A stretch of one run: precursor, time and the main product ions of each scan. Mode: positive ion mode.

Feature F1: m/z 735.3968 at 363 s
116.107 (8),
121.028 (8),
122.044 (8),
123.003 (17),
137.026 (10),
151.043 (13),
184.041 (8),
186.161 (9),
211.069 (10),
253.087 (13),
265.085 (14),
309.115 (10),
335.177 (10),
349.185 (8),
356.154 (7),
369.181 (8),
371.159 (8),
381.143 (9),
381.178 (8),
393.252 (8),
415.196 (9),
417.296 (9),
431.181 (8),
495.256 (13),
552.339 (8),
607.390 (11),
608.387 (11),
615.405 (8),
615.446 (14),
616.449 (11),
636.467 (9),
647.346 (16),
649.347 (8),
733.377 (13),
733.540 (12),
735.398 (1000)

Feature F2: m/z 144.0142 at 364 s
80.002 (48),
111.983 (318),
112.990 (1000),
113.995 (107),
114.987 (50),
121.928 (653),
123.923 (62),
126.000 (227),
127.002 (58),
131.926 (92),
144.014 (256)

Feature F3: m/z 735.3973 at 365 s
173.047 (11),
193.055 (17),
197.053 (15),
209.059 (21),
209.089 (14),
211.071 (16),
221.093 (12),
237.094 (16),
251.075 (17),
253.085 (11),
265.094 (11),
283.098 (16),
285.115 (12),
293.119 (13),
295.136 (14),
308.137 (11),
309.155 (11),
329.146 (12),
333.168 (14),
341.141 (12),
379.167 (17),
379.197 (12),
386.203 (11),
387.182 (11),
432.251 (13),
435.202 (13),
437.203 (11),
474.374 (12),
495.260 (29),
500.394 (11),
519.250 (12),
615.436 (20),
648.349 (20),
733.378 (24),
733.549 (36),
735.397 (1000)

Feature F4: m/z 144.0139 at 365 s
80.002 (90),
111.982 (361),
112.990 (1000),
113.993 (77),
114.988 (45),
121.929 (775),
126.000 (302),
127.002 (58),
127.998 (50),
131.927 (76),
144.014 (231)

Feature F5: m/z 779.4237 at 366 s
104.065 (26),
109.025 (27),
116.103 (36),
118.084 (43),
122.059 (105),
123.003 (30),
124.048 (23),
181.061 (27),
193.054 (28),
195.074 (46),
197.054 (43),
199.059 (26),
209.052 (90),
237.087 (23),
255.099 (36),
271.093 (27),
283.103 (31),
305.157 (28),
323.136 (33),
335.169 (31),
351.163 (33),
359.163 (33),
369.177 (28),
385.165 (42),
387.164 (30),
399.206 (31),
413.156 (24),
421.216 (28),
427.176 (27),
475.335 (28),
481.225 (42),
495.276 (45),
551.325 (26),
776.617 (24),
777.578 (41),
779.425 (1000)

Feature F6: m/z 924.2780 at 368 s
91.014 (49),
167.025 (128),
223.042 (150),
225.021 (59),
239.073 (53),
284.993 (146),
285.993 (51),
297.066 (77),
299.046 (439),
300.046 (96),
301.045 (67),
303.006 (48),
341.008 (41),
355.058 (1000),
356.059 (246),
357.057 (187),
359.017 (429),
360.019 (132),
361.015 (75),
371.090 (374),
372.092 (137),
373.075 (93),
374.071 (45),
415.027 (41),
429.081 (271),
430.081 (134),
431.082 (71),
445.113 (118)

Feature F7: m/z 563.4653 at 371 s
153.023 (97),
181.021 (52),
191.080 (53),
209.093 (1000),
210.096 (125),
237.091 (555),
238.094 (83),
293.158 (42)

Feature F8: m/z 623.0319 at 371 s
181.058 (48),
197.050 (41),
237.089 (57),
265.088 (33),
289.929 (52),
329.938 (35),
331.941 (108),
333.932 (44),
349.950 (52),
351.954 (33),
352.938 (35),
353.947 (37),
391.960 (39),
393.963 (93),
413.969 (75),
415.964 (115),
455.981 (146),
457.976 (43),
475.987 (121),
477.981 (217),
478.978 (41),
540.005 (775),
541.006 (83),
558.011 (231),
559.025 (35),
621.420 (48),
623.033 (1000)

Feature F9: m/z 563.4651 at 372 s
111.005 (46),
153.022 (106),
181.021 (69),
191.079 (103),
209.093 (1000),
210.097 (128),
237.091 (581),
238.094 (95)

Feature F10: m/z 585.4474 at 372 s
110.966 (9),
123.004 (22),
137.022 (12),
139.040 (10),
175.043 (9),
181.050 (18),
183.036 (9),
193.061 (13),
197.050 (16),
209.054 (20),
209.088 (9),
211.069 (10),
217.084 (10),
223.073 (12),
237.086 (23),
238.090 (9),
239.106 (9),
251.106 (16),
267.111 (12),
281.116 (15),
283.101 (11),
295.100 (18),
295.134 (16),
309.146 (13),
313.113 (9),
323.130 (12),
327.123 (9),
329.146 (18),
343.201 (11),
502.385 (9),
529.386 (114),
530.391 (18),
561.912 (12),
579.922 (12),
583.432 (17),
585.449 (1000)

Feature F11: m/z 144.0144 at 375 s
85.972 (73),
98.986 (64),
111.982 (498),
112.990 (1000),
113.994 (76),
114.987 (109),
121.928 (779),
123.927 (55),
126.002 (137),
131.924 (71),
144.014 (286)

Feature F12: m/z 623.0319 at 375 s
123.005 (77),
123.044 (40),
125.955 (59),
137.024 (48),
197.052 (52),
237.089 (43),
247.912 (47),
289.928 (62),
291.925 (45),
311.132 (37),
331.939 (147),
337.191 (35),
349.958 (42),
351.950 (54),
352.942 (40),
353.944 (54),
379.162 (60),
393.961 (196),
411.968 (51),
413.972 (171),
415.964 (132),
455.982 (129),
457.971 (47),
475.987 (164),
477.985 (292),
494.007 (40),
540.004 (873),
541.011 (99),
558.015 (280),
559.011 (48),
621.293 (55),
621.418 (79),
623.033 (1000)

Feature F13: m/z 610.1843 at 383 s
72.999 (122),
91.014 (98),
149.012 (117),
167.025 (302),
168.025 (65),
221.059 (103),
239.073 (619),
240.075 (98),
241.071 (59),
266.979 (53),
281.035 (44),
284.992 (404),
285.992 (107),
299.046 (506),
300.045 (133),
301.044 (72),
303.004 (83),
344.964 (101),
355.058 (1000),
356.058 (368),
357.057 (165),
373.070 (101),
415.028 (130),
418.987 (242),
419.990 (75),
420.987 (82)

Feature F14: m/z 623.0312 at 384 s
113.020 (42),
123.002 (41),
137.023 (59),
193.061 (41),
197.053 (66),
206.944 (44),
211.071 (40),
269.919 (42),
289.930 (47),
311.928 (47),
323.135 (49),
331.938 (106),
333.933 (68),
351.165 (49),
351.946 (57),
373.948 (43),
393.959 (114),
413.964 (74),
415.961 (75),
455.985 (147),
457.978 (49),
475.987 (224),
477.982 (400),
540.003 (961),
541.008 (96),
558.018 (275),
621.363 (57),
621.417 (124),
623.032 (1000)

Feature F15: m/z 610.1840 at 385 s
72.999 (113),
91.014 (104),
149.012 (106),
167.025 (333),
168.026 (41),
221.062 (89),
225.021 (43),
239.073 (517),
240.074 (131),
266.980 (69),
281.035 (57),
284.992 (466),
285.994 (119),
286.992 (72),
299.046 (490),
300.046 (172),
301.045 (70),
303.004 (97),
344.963 (87),
355.058 (1000),
356.058 (318),
357.058 (197),
373.071 (68),
400.976 (61),
415.027 (81),
418.987 (221),
419.987 (103),
420.992 (48)

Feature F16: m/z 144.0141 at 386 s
111.983 (262),
112.991 (1000),
113.993 (49),
114.986 (50),
121.929 (590),
123.927 (89),
126.002 (271),
131.927 (102),
144.014 (228)

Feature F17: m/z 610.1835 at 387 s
72.999 (67),
91.013 (71),
123.003 (72),
149.013 (87),
167.025 (387),
209.057 (42),
225.020 (101),
239.072 (648),
240.074 (197),
241.066 (49),
253.083 (45),
281.031 (56),
284.991 (458),
285.994 (96),
295.134 (42),
299.046 (490),
300.048 (74),
301.039 (82),
303.002 (88),
307.140 (51),
309.122 (60),
311.130 (50),
325.149 (44),
339.165 (45),
345.970 (49),
355.058 (1000),
356.060 (365),
357.057 (143),
359.019 (51),
373.073 (111),
400.971 (44),
415.029 (139),
416.023 (64),
418.986 (242),
420.987 (66),
489.051 (50)

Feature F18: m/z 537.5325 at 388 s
281.279 (164),
282.262 (1000),
283.265 (265),
299.291 (195),
307.094 (57),
363.160 (64),
497.277 (104)

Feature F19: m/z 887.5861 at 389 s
195.112 (47),
635.370 (352),
636.373 (136),
666.428 (36),
692.442 (40),
775.464 (69),
830.514 (854),
831.517 (485),
832.522 (124),
887.586 (1000)

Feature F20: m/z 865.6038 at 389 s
109.061 (115),
125.060 (51),
139.041 (164),
149.100 (155),
151.115 (214),
167.113 (189),
195.112 (1000),
196.114 (135),
399.278 (79),
400.285 (44)

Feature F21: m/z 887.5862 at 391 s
635.371 (349),
636.376 (144),
666.428 (36),
692.443 (41),
775.461 (74),
776.464 (35),
830.514 (875),
831.519 (454),
832.522 (158),
887.586 (1000)

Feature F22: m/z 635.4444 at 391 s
228.089 (21),
243.114 (116),
244.118 (14),
261.128 (14),
377.276 (5),
417.266 (6),
563.347 (7),
578.372 (25),
579.380 (21),
580.380 (9),
605.396 (23),
606.397 (6),
620.418 (89),
621.423 (48),
622.425 (9),
633.346 (5),
635.443 (1000)

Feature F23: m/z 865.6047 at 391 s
109.062 (151),
125.059 (57),
139.041 (155),
149.100 (176),
151.116 (249),
167.113 (148),
195.111 (1000),
196.116 (155),
399.281 (81)

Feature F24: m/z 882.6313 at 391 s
109.061 (73),
139.042 (116),
149.100 (93),
151.115 (138),
167.112 (102),
195.112 (688),
196.116 (109),
399.280 (58),
635.372 (457),
636.378 (64),
666.426 (66),
692.440 (50),
775.457 (108),
830.515 (1000),
831.520 (202)

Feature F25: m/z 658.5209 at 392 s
123.004 (157),
137.023 (80),
137.060 (77),
151.044 (255),
163.042 (65),
165.061 (1000),
166.064 (112),
209.054 (120),
221.130 (601),
222.133 (63),
223.069 (81),
225.104 (218),
237.086 (75),
267.101 (67),
269.122 (69),
281.174 (254),
282.176 (64),
311.126 (60),
323.139 (70),
329.142 (86),
333.135 (218),
337.239 (124),
343.151 (58),
377.270 (309),
389.201 (190),
392.296 (568),
393.303 (199),
394.304 (63),
439.187 (76),
445.266 (154),
495.263 (171),
551.321 (91),
655.549 (161),
656.564 (106),
656.607 (79),
658.517 (127)

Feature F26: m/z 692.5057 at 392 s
80.003 (618),
83.015 (365),
84.035 (71),
123.007 (74),
137.025 (107),
151.043 (111),
153.022 (53),
163.044 (115),
165.061 (1000),
166.064 (136),
167.066 (56),
197.053 (84),
221.129 (316),
225.103 (230),
226.108 (49),
277.064 (109),
281.173 (533),
282.175 (113),
295.137 (57),
333.134 (215),
334.139 (62),
337.239 (218),
365.215 (58),
377.272 (155),
378.285 (60),
385.173 (53),
387.186 (60),
389.201 (174),
392.300 (424),
393.302 (168),
445.277 (61),
651.445 (98),
652.440 (115),
689.511 (87),
690.978 (49),
692.503 (58)

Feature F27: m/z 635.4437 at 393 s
123.004 (6),
228.089 (30),
243.115 (112),
244.118 (23),
261.126 (7),
284.143 (5),
377.275 (6),
417.263 (5),
563.346 (11),
564.363 (5),
577.367 (5),
578.370 (32),
579.377 (26),
580.386 (5),
605.392 (29),
606.398 (10),
620.419 (101),
621.423 (51),
622.428 (11),
633.346 (5),
635.444 (1000)

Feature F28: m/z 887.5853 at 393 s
278.172 (61),
619.382 (39),
635.370 (397),
636.373 (215),
666.423 (61),
775.461 (106),
776.453 (41),
830.516 (882),
831.516 (467),
832.520 (149),
887.586 (1000)

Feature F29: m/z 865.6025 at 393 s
109.062 (173),
125.060 (104),
139.041 (160),
149.099 (194),
151.116 (263),
152.118 (43),
153.058 (64),
167.112 (201),
195.112 (1000),
196.116 (140),
202.154 (78),
249.115 (54),
251.106 (113),
399.281 (95),
400.288 (47),
635.442 (65),
636.446 (53)

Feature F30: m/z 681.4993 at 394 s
123.004 (118),
123.043 (74),
137.025 (99),
165.058 (224),
166.064 (100),
183.037 (81),
197.051 (81),
211.071 (109),
219.073 (92),
221.131 (233),
237.085 (137),
255.105 (85),
265.084 (137),
267.097 (101),
281.169 (102),
295.139 (128),
309.109 (71),
323.129 (90),
325.148 (119),
339.131 (80),
351.166 (130),
377.273 (114),
392.300 (200),
439.198 (139),
495.262 (806),
496.270 (99),
497.267 (105),
551.327 (1000),
552.328 (274),
607.386 (425),
608.389 (134),
609.400 (83),
663.459 (180),
664.457 (163),
678.372 (88),
679.443 (82)

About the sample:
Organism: Pseudo-nitzschia multistriata
Acquired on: impact HD
Preparation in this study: Cells dried and extracted with methanol; supernatants extracted by C18 solid phase extraction and eluted with methanol. UPLC Kinetex C18 column, Bruker Maxis Impact Q-TOF, ESI positive mode.
This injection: extract: methanol; C18 solid phase extraction; material: culture supernatant (exometabolome)
Title: Pseudo-nitzschia multistriata
Keywords: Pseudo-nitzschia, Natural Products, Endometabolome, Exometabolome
